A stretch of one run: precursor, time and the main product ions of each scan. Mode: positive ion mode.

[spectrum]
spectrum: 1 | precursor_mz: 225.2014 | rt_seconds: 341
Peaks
(69.0335,69)
(69.0699,136)
(81.0698,75)
(89.0597,158)
(91.0542,77)
(91.1132,60)
(93.0698,61)
(95.0855,299)
(96.9951,181)
(100.1120,347)
(109.0648,73)
(109.1012,153)
(119.0854,187)
(122.9840,170)
(124.0869,141)
(125.0709,220)
(135.0803,241)
(137.0960,253)
(139.9146,199)
(152.1069,123)
(155.1066,124)
(163.0752,368)
(165.0909,55)
(166.0861,55)
(169.0261,65)
(179.1064,60)
(180.1017,1000)
(184.0801,186)
(190.0862,67)
(197.1282,75)
(201.9294,209)
(202.0134,136)
(207.0526,73)
(207.1128,68)
(207.1742,53)
(208.0968,349)

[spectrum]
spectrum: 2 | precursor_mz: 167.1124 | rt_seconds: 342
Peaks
(69.0447,165)
(81.0447,97)
(81.0699,76)
(93.0698,159)
(97.0648,107)
(102.9562,138)
(107.0854,306)
(109.0648,157)
(113.9520,122)
(115.9641,117)
(116.9718,63)
(121.0647,93)
(121.0760,79)
(121.1012,190)
(122.0712,243)
(122.0964,188)
(124.0869,287)
(125.0710,74)
(125.0902,210)
(125.9721,120)
(126.0661,68)
(126.1276,64)
(133.9745,88)
(134.9780,72)
(138.0919,66)
(139.0753,84)
(139.0950,77)
(139.0977,317)
(139.1229,108)
(149.0232,321)
(149.0264,92)
(149.0708,145)
(149.0959,150)
(150.0661,104)
(156.9905,66)
(167.1095,1000)

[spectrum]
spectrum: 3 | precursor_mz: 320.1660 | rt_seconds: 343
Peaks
(58.0654,319)
(91.0542,1000)
(136.1121,83)
(154.0862,43)
(169.1251,67)
(182.0811,76)
(212.2371,112)
(228.2320,435)
(303.1923,44)

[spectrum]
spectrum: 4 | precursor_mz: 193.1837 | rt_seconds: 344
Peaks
(69.0699,113)
(72.0807,62)
(81.0699,74)
(83.0603,155)
(95.0855,88)
(97.0647,99)
(105.0699,96)
(107.0855,134)
(109.1011,106)
(111.0552,62)
(115.0542,130)
(115.9640,1000)
(116.9719,86)
(119.0855,79)
(122.0713,82)
(123.0804,76)
(124.0869,72)
(131.0977,95)
(133.1011,119)
(133.9746,966)
(134.0811,408)
(134.1077,62)
(135.0804,78)
(135.1168,90)
(147.1167,110)
(151.1117,85)
(156.9905,567)
(165.1134,130)
(165.9910,63)
(169.9857,171)
(170.0816,328)
(175.0695,113)
(175.1118,92)
(175.1479,104)
(176.0818,71)
(184.0012,134)

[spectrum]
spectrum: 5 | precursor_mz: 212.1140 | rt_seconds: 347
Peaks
(57.0701,77)
(58.0654,1000)
(67.0543,45)
(69.0699,68)
(72.0443,41)
(72.0807,46)
(81.0698,93)
(83.0855,103)
(91.0542,270)
(91.1132,246)
(95.0855,91)
(97.0647,49)
(97.1012,48)
(108.0807,297)
(114.0913,99)
(118.0877,87)
(120.0807,152)
(121.0647,51)
(123.0804,86)
(124.0868,41)
(130.1226,309)
(139.0752,50)
(153.0657,125)
(154.0861,42)
(166.0860,108)
(166.1226,42)
(166.1589,83)
(167.0700,97)
(179.8896,49)
(184.0966,128)
(194.0812,105)
(194.1175,155)
(194.1538,128)
(195.1345,157)
(212.1176,82)

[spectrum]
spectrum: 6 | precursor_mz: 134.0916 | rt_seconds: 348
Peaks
(72.0807,142)
(79.0542,104)
(81.0699,1000)
(86.0964,740)
(87.0738,598)
(87.0819,91)
(98.0963,43)
(106.0651,49)
(107.0604,213)
(116.1070,275)

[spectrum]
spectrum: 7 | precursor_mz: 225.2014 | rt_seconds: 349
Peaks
(57.0701,67)
(59.0606,60)
(69.0335,65)
(81.0698,59)
(84.0443,51)
(85.0647,109)
(89.0596,238)
(91.0542,104)
(91.1131,57)
(93.0699,118)
(95.0855,113)
(96.9951,57)
(100.1120,264)
(101.0597,50)
(107.0854,56)
(109.0647,102)
(109.1012,233)
(124.0869,107)
(125.0709,206)
(135.0803,284)
(137.0959,188)
(139.9146,57)
(152.1070,57)
(155.1065,218)
(162.0911,50)
(163.0752,457)
(165.0909,60)
(169.0260,52)
(180.1017,1000)
(184.0802,49)
(197.1286,116)
(201.9295,250)
(207.0525,147)
(208.0965,302)
(211.0712,50)

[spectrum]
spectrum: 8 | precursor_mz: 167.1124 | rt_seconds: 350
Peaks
(69.0447,206)
(81.0447,156)
(81.0699,101)
(93.0698,132)
(95.0855,81)
(97.0648,95)
(102.9562,165)
(107.0855,373)
(109.0648,137)
(113.9520,112)
(115.9641,169)
(116.9718,103)
(121.0646,125)
(121.1011,215)
(121.9544,87)
(122.0712,228)
(122.0963,228)
(124.0869,344)
(124.1120,101)
(125.0709,99)
(125.0902,197)
(125.9722,171)
(133.9746,115)
(139.0752,108)
(139.0864,76)
(139.0977,449)
(139.1228,114)
(149.0232,403)
(149.0264,107)
(149.0709,131)
(149.0960,263)
(150.0549,75)
(150.0629,77)
(150.0660,104)
(156.9904,74)
(167.1095,1000)

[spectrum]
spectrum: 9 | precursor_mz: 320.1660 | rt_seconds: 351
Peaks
(58.0653,318)
(91.0542,1000)
(136.1120,78)
(154.0861,50)
(154.1142,45)
(169.1250,123)
(182.0811,68)
(183.1742,47)
(212.2370,113)
(228.2319,470)
(303.1923,99)

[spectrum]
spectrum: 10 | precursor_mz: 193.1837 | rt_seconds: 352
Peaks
(69.0699,105)
(81.0699,85)
(83.0603,109)
(91.0542,67)
(95.0603,60)
(95.0855,104)
(107.0854,84)
(109.1011,83)
(115.0542,126)
(115.9640,1000)
(119.0855,64)
(122.0711,54)
(123.0804,66)
(123.1167,74)
(131.0976,63)
(133.1011,132)
(133.9745,947)
(134.0811,308)
(135.0804,77)
(135.1168,72)
(147.1167,71)
(150.1277,60)
(151.1116,67)
(156.9905,393)
(157.0976,56)
(165.1133,55)
(169.9857,151)
(170.0816,531)
(175.0692,93)
(175.1080,61)
(175.1118,72)
(175.1481,117)
(176.0816,55)
(184.0012,96)

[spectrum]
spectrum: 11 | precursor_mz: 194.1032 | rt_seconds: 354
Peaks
(91.0542,58)
(135.0439,45)
(149.0596,47)
(166.0861,110)
(171.0850,1000)
(194.1007,101)

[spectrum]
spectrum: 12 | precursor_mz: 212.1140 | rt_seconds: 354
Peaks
(57.0701,117)
(58.0653,1000)
(69.0699,96)
(70.9634,45)
(81.0698,51)
(83.0855,138)
(91.0542,382)
(91.1131,241)
(93.0698,45)
(95.0854,116)
(100.1119,88)
(107.0855,42)
(108.0807,272)
(113.0596,43)
(114.0912,41)
(118.0876,87)
(120.0807,141)
(123.0804,150)
(130.1225,285)
(139.0753,82)
(150.0547,90)
(153.0545,41)
(153.0657,163)
(154.0861,48)
(165.1682,49)
(166.0861,115)
(167.0703,152)
(184.0967,89)
(194.0810,104)
(194.1175,152)
(195.1344,133)

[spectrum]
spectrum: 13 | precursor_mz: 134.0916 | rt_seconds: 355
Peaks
(70.9629,42)
(72.0807,137)
(79.0541,114)
(80.0494,92)
(81.0698,986)
(86.0963,1000)
(87.0738,655)
(93.0447,92)
(106.0651,103)
(107.0603,253)
(116.1069,178)

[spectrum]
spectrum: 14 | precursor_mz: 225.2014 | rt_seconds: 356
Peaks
(57.0337,163)
(57.0701,61)
(67.0543,119)
(69.0335,65)
(70.9635,57)
(71.0491,62)
(81.0698,151)
(83.0855,62)
(89.0596,346)
(93.0699,66)
(95.0855,181)
(96.9951,115)
(100.1120,221)
(101.0597,129)
(105.0334,112)
(109.0647,145)
(109.1011,124)
(119.0855,70)
(124.0867,132)
(125.0709,246)
(133.0859,59)
(135.0804,225)
(137.0961,224)
(138.0661,211)
(139.9146,157)
(152.1068,122)
(155.1065,160)
(162.0911,58)
(163.0751,386)
(169.0258,70)
(179.1065,115)
(180.1017,1000)
(184.0802,70)
(201.9293,221)
(207.1126,68)
(208.0967,344)

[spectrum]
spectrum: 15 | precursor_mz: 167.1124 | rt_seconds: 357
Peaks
(69.0448,194)
(81.0447,188)
(81.0698,113)
(93.0699,165)
(97.0647,93)
(102.9562,155)
(107.0855,401)
(109.0648,196)
(113.9520,121)
(115.9640,177)
(116.9719,92)
(121.0648,145)
(121.0760,84)
(121.1011,206)
(121.9545,93)
(122.0712,311)
(122.0964,301)
(123.1168,91)
(124.0869,378)
(124.1120,90)
(125.0821,135)
(125.0903,193)
(125.0961,84)
(125.9722,232)
(139.0753,91)
(139.0866,97)
(139.0952,85)
(139.0977,504)
(139.1229,135)
(140.0817,103)
(149.0232,421)
(149.0264,144)
(149.0708,154)
(149.0960,213)
(150.0661,175)
(167.1095,1000)

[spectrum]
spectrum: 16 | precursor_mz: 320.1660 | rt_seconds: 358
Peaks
(58.0654,323)
(76.0942,70)
(91.0542,1000)
(136.1121,88)
(141.1109,49)
(154.0861,50)
(154.1143,61)
(169.1251,193)
(182.0811,76)
(183.1743,43)
(199.1074,42)
(212.2371,105)
(228.2320,466)
(303.1924,112)

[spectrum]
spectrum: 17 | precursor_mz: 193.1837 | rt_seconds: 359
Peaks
(69.0699,73)
(81.0698,55)
(83.0603,152)
(95.0855,88)
(97.0648,73)
(105.0699,59)
(107.0855,80)
(109.1012,73)
(111.0552,48)
(115.0542,118)
(115.9641,904)
(116.9718,50)
(119.0855,95)
(132.9669,51)
(133.1011,72)
(133.9746,1000)
(134.0811,294)
(135.0804,75)
(135.1168,54)
(147.1168,93)
(148.0868,55)
(150.1276,73)
(151.1117,87)
(156.9906,481)
(165.1134,63)
(165.9910,49)
(169.9857,132)
(170.0817,785)
(175.1117,75)
(175.1481,168)
(176.0818,65)
(176.1070,52)
(184.0014,166)

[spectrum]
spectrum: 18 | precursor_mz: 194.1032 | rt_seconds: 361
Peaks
(166.0862,73)
(171.0850,1000)
(194.1009,99)

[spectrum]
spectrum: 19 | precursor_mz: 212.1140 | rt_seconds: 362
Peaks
(57.0701,94)
(58.0654,1000)
(67.0543,95)
(69.0699,54)
(81.0698,55)
(83.0854,154)
(85.0647,41)
(91.0542,403)
(91.1131,210)
(95.0855,119)
(100.1119,73)
(108.0807,287)
(110.0712,46)
(114.0914,48)
(120.0808,113)
(123.0803,115)
(130.1226,265)
(139.0752,120)
(152.1069,98)
(153.0657,144)
(166.0861,129)
(167.0701,130)
(170.1175,82)
(184.0967,129)
(194.0813,96)
(194.1176,141)
(194.1539,88)
(195.0763,45)
(212.1180,116)

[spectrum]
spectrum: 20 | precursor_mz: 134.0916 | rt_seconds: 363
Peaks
(70.9630,42)
(72.0807,140)
(79.0542,136)
(80.0495,57)
(81.0699,1000)
(86.0964,992)
(87.0738,549)
(93.0446,159)
(98.0963,98)
(106.0651,129)
(107.0604,261)
(116.1069,351)

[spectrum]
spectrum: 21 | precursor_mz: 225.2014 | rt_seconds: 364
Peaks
(57.0337,68)
(69.0334,66)
(69.0698,139)
(81.0699,62)
(83.0855,115)
(89.0597,307)
(95.0855,201)
(96.9952,56)
(100.1120,350)
(101.0597,60)
(103.0768,141)
(105.0335,123)
(107.0702,106)
(109.1012,124)
(119.0855,147)
(121.1011,60)
(122.9843,56)
(123.0804,54)
(124.0869,122)
(125.0709,243)
(133.1011,54)
(135.0802,233)
(137.0961,187)
(138.0662,212)
(139.9147,127)
(163.0752,363)
(166.0863,65)
(167.0814,55)
(169.0259,63)
(179.0894,101)
(180.1017,1000)
(184.0802,129)
(197.1285,105)
(201.9293,250)
(207.1125,115)
(208.0968,196)

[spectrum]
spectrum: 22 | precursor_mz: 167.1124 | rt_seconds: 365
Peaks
(69.0448,200)
(81.0447,225)
(81.0699,88)
(93.0698,124)
(95.0855,83)
(97.0648,143)
(102.9562,138)
(107.0855,318)
(109.0648,173)
(111.0804,74)
(113.9520,78)
(115.9641,83)
(116.9719,96)
(121.0649,118)
(121.1012,226)
(122.0713,296)
(122.0964,261)
(124.0869,370)
(124.1121,92)
(125.0820,88)
(125.0902,215)
(125.0960,86)
(125.9722,124)
(126.1277,72)
(133.9746,111)
(134.9779,73)
(139.0866,109)
(139.0978,479)
(139.1230,111)
(140.0818,82)
(149.0233,368)
(149.0264,167)
(149.0710,80)
(149.0960,203)
(150.0661,122)
(167.1095,1000)

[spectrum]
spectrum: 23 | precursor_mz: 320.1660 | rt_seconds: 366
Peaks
(58.0654,349)
(76.0942,81)
(91.0542,1000)
(136.1121,92)
(141.1109,46)
(154.1142,79)
(169.1251,216)
(181.0968,42)
(182.0811,63)
(183.1743,56)
(199.1074,68)
(212.2371,104)
(216.1339,42)
(228.2319,480)
(303.1924,110)

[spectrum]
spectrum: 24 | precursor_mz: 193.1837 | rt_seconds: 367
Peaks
(69.0699,132)
(81.0699,59)
(83.0603,78)
(93.0699,56)
(95.0855,99)
(97.0647,73)
(107.0855,82)
(109.1011,99)
(111.0553,52)
(115.0542,125)
(115.9640,818)
(116.9719,45)
(119.0856,75)
(131.0978,46)
(132.9669,47)
(133.1012,95)
(133.9746,966)
(134.0811,237)
(135.0803,46)
(135.1169,53)
(147.1167,71)
(148.0869,53)
(150.0662,72)
(150.1278,55)
(151.1116,96)
(156.9906,419)
(165.1135,49)
(169.9856,129)
(170.0816,1000)
(175.0693,71)
(175.1081,50)
(175.1118,69)
(175.1481,113)
(184.0015,136)

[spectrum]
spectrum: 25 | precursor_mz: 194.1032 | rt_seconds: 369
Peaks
(166.0861,60)
(171.0850,1000)
(194.1009,104)

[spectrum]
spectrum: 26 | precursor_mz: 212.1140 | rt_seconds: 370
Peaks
(58.0654,1000)
(69.0699,107)
(72.0443,43)
(83.0854,168)
(91.0542,368)
(91.1132,224)
(95.0855,51)
(100.1120,58)
(107.0854,49)
(108.0808,274)
(109.1012,44)
(114.0914,48)
(120.0807,128)
(121.0648,48)
(123.0804,147)
(130.1226,219)
(139.0753,144)
(149.1324,124)
(150.0549,47)
(152.1069,53)
(153.0658,139)
(158.0964,43)
(165.1683,93)
(166.0861,129)
(166.1589,106)
(167.0701,204)
(170.1174,54)
(184.0968,91)
(185.0817,40)
(188.8901,42)
(194.0810,161)
(194.1176,141)
(194.1539,106)
(195.1376,52)

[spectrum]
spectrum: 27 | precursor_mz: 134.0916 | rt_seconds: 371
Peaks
(53.0389,55)
(70.9629,53)
(72.0808,111)
(79.0542,373)
(80.0494,57)
(81.0699,1000)
(86.0964,925)
(87.0738,689)
(93.0447,107)
(106.0651,252)
(107.0604,333)
(116.1070,197)
(116.9718,41)

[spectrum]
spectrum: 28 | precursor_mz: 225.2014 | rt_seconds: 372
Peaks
(57.0338,114)
(57.0701,121)
(59.0606,70)
(70.9638,69)
(74.0785,153)
(81.0698,145)
(83.0855,171)
(89.0597,274)
(91.0542,74)
(95.0855,190)
(96.9952,187)
(100.1120,478)
(101.0597,76)
(104.0705,67)
(105.0335,61)
(107.0855,143)
(109.1012,74)
(122.9841,130)
(123.1168,64)
(124.0869,114)
(125.0709,254)
(135.0804,332)
(137.0961,245)
(138.0661,448)
(139.9146,147)
(155.1066,133)
(162.0912,71)
(163.0753,497)
(179.1067,68)
(180.1018,1000)
(184.0804,121)
(197.1284,67)
(200.9687,141)
(201.9296,308)
(207.1126,124)
(208.0966,241)

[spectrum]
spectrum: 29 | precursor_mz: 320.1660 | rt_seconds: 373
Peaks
(58.0654,342)
(69.0699,46)
(76.0942,163)
(91.0542,1000)
(136.1121,84)
(141.1108,46)
(154.0862,42)
(154.1142,80)
(169.1251,220)
(181.0966,46)
(182.0811,84)
(183.1743,44)
(199.1074,125)
(212.2372,111)
(216.1340,75)
(228.2320,454)
(303.1925,117)

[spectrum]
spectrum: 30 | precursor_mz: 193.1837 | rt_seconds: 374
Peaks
(69.0699,80)
(81.0699,73)
(83.0604,61)
(95.0855,59)
(97.0648,49)
(105.0699,54)
(107.0855,80)
(109.1012,61)
(115.0542,110)
(115.9640,729)
(119.0855,45)
(129.0754,43)
(131.0977,45)
(132.9667,43)
(133.1011,86)
(133.9746,782)
(134.0811,164)
(135.0803,56)
(135.1167,46)
(147.1169,59)
(150.1277,58)
(151.0753,41)
(151.1116,83)
(156.9906,400)
(165.1134,49)
(169.9857,84)
(170.0817,1000)
(175.1117,54)
(175.1481,84)
(184.0014,104)

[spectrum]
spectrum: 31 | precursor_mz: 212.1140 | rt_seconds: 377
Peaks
(58.0654,1000)
(67.0543,107)
(69.0699,137)
(70.9641,43)
(72.0807,42)
(81.0698,53)
(83.0855,117)
(91.0542,386)
(91.1132,199)
(93.0698,43)
(95.0855,118)
(100.1120,138)
(107.0855,50)
(108.0807,348)
(113.0596,101)
(114.0913,119)
(119.9570,41)
(123.0804,116)
(130.1226,363)
(139.0753,116)
(149.1325,109)
(152.1069,103)
(153.0657,161)
(166.0861,117)
(166.0974,43)
(166.1590,87)
(167.0702,176)
(167.1429,49)
(184.0966,189)
(188.8898,42)
(194.0811,79)
(194.1176,125)
(194.1539,101)

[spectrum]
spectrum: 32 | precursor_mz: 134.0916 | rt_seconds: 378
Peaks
(53.0389,112)
(70.9631,58)
(72.0808,52)
(79.0542,439)
(80.0494,48)
(81.0699,940)
(86.0964,1000)
(87.0738,581)
(87.0818,100)
(93.0447,121)
(95.0491,196)
(105.0447,48)
(106.0651,584)
(107.0604,296)
(116.1070,257)

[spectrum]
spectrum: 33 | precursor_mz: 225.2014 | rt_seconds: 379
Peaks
(57.0701,49)
(69.0699,110)
(70.9641,50)
(74.0785,149)
(81.0699,105)
(83.0855,105)
(89.0596,126)
(91.0541,53)
(93.0698,46)
(95.0854,143)
(96.9951,122)
(97.1011,93)
(100.1120,304)
(101.0597,48)
(105.0334,47)
(107.0854,138)
(109.1012,146)
(119.0854,57)
(124.0869,55)
(125.0709,168)
(135.0803,277)
(137.0960,173)
(138.0661,233)
(149.1326,46)
(152.1069,88)
(155.1064,150)
(163.0752,405)
(169.1011,50)
(179.1064,54)
(180.1018,1000)
(183.0874,54)
(184.0802,99)
(197.1281,54)
(200.9977,108)
(201.9295,273)
(208.0967,277)

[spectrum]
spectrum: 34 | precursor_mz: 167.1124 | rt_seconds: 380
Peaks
(69.0448,146)
(81.0447,444)
(93.0699,126)
(95.0855,107)
(97.0648,141)
(102.9563,210)
(104.9517,110)
(107.0855,361)
(109.0648,152)
(113.9521,195)
(115.9641,189)
(116.9719,88)
(121.0648,153)
(121.1012,230)
(121.9545,157)
(122.0713,623)
(122.0964,260)
(124.0870,414)
(125.0711,93)
(125.0821,102)
(125.0903,206)
(125.0961,102)
(125.9722,181)
(133.9746,169)
(134.9779,109)
(139.0753,116)
(139.0978,1000)
(139.1229,91)
(140.0818,157)
(149.0233,414)
(149.0265,159)
(149.0709,183)
(149.0961,202)
(150.0549,179)
(150.0661,126)
(167.1096,919)

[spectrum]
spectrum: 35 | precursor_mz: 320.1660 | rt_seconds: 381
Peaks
(58.0654,345)
(76.0942,262)
(91.0542,1000)
(136.1121,76)
(139.0952,41)
(141.1109,46)
(154.0862,67)
(154.1143,79)
(169.1251,221)
(181.0968,45)
(182.0811,94)
(183.1743,51)
(199.1074,216)
(212.2372,92)
(216.1339,167)
(228.2320,466)
(303.1924,121)

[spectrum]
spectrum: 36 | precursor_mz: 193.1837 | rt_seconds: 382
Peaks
(69.0699,67)
(83.0603,55)
(91.0543,45)
(95.0855,56)
(107.0855,55)
(109.1011,64)
(115.0542,86)
(115.9641,581)
(117.9797,41)
(119.0855,49)
(123.1167,51)
(133.1012,71)
(133.9746,667)
(134.0811,189)
(135.0804,57)
(135.1166,45)
(147.1168,52)
(156.9906,327)
(169.9858,78)
(170.0817,1000)
(175.1117,41)
(175.1481,69)
(184.0015,123)

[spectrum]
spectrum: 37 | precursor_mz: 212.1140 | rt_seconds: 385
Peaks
(55.0545,41)
(57.0701,84)
(58.0654,1000)
(67.0543,45)
(69.0699,116)
(72.0444,48)
(81.0698,83)
(83.0855,113)
(91.0542,292)
(91.1132,212)
(93.0699,78)
(95.0855,122)
(97.0648,41)
(97.1012,41)
(100.1120,76)
(108.0807,248)
(109.1012,42)
(120.0807,116)
(123.0804,143)
(130.1227,208)
(137.9676,78)
(138.0914,46)
(139.0754,101)
(149.1324,92)
(153.0656,118)
(155.0701,41)
(158.0963,40)
(166.0861,118)
(166.1591,153)
(167.0701,156)
(184.0969,149)
(188.8900,76)
(194.0810,73)
(194.1174,44)
(194.1539,133)

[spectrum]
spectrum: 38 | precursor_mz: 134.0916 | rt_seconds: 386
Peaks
(53.0389,176)
(65.0387,123)
(72.0807,111)
(79.0542,830)
(80.0494,200)
(81.0699,1000)
(86.0964,883)
(87.0738,643)
(91.0542,40)
(93.0447,129)
(95.0491,201)
(97.0648,40)
(98.0964,104)
(106.0651,587)
(107.0604,304)
(116.1070,252)

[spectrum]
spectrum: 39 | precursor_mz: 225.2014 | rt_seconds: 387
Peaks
(57.0701,114)
(69.0335,124)
(69.0699,98)
(70.9639,58)
(81.0699,151)
(83.0855,96)
(84.0444,59)
(85.0646,59)
(91.0542,134)
(93.0699,61)
(95.0854,207)
(96.9952,176)
(100.1120,299)
(109.1012,144)
(115.0057,115)
(119.0855,97)
(123.0804,105)
(123.1167,94)
(125.0709,148)
(135.0804,220)
(137.0960,238)
(138.0662,281)
(139.9146,128)
(155.1065,161)
(163.0752,392)
(179.0896,58)
(179.1064,60)
(180.1018,1000)
(197.1284,138)
(200.9688,116)
(200.9979,61)
(201.9295,347)
(207.1015,58)
(207.1127,140)
(208.0968,406)
(218.9790,60)

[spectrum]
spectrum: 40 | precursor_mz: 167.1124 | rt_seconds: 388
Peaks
(69.0447,107)
(81.0447,290)
(81.0699,66)
(93.0699,101)
(95.0855,64)
(97.0648,71)
(102.9562,134)
(107.0855,178)
(109.0648,112)
(109.1012,51)
(113.9520,117)
(115.9640,100)
(116.9719,75)
(121.0649,71)
(121.1012,128)
(121.9544,91)
(122.0712,569)
(122.0964,153)
(124.0869,165)
(125.0821,52)
(125.0903,119)
(125.0960,54)
(125.9722,106)
(133.9745,76)
(134.9779,77)
(139.0977,1000)
(139.1229,70)
(140.0818,167)
(149.0233,192)
(149.0264,123)
(149.0709,141)
(149.0960,109)
(150.0549,265)
(150.0629,59)
(150.0661,76)
(167.1095,435)

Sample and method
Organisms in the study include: Mus musculus, Saccharomyces cerevisiae
Mass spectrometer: Q Exactive Plus
Preparation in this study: Q Exactive Plus LC-MS, positive mode full-scan MS1.
Method: positive mode
Project: Raw data files for NetID manuscript
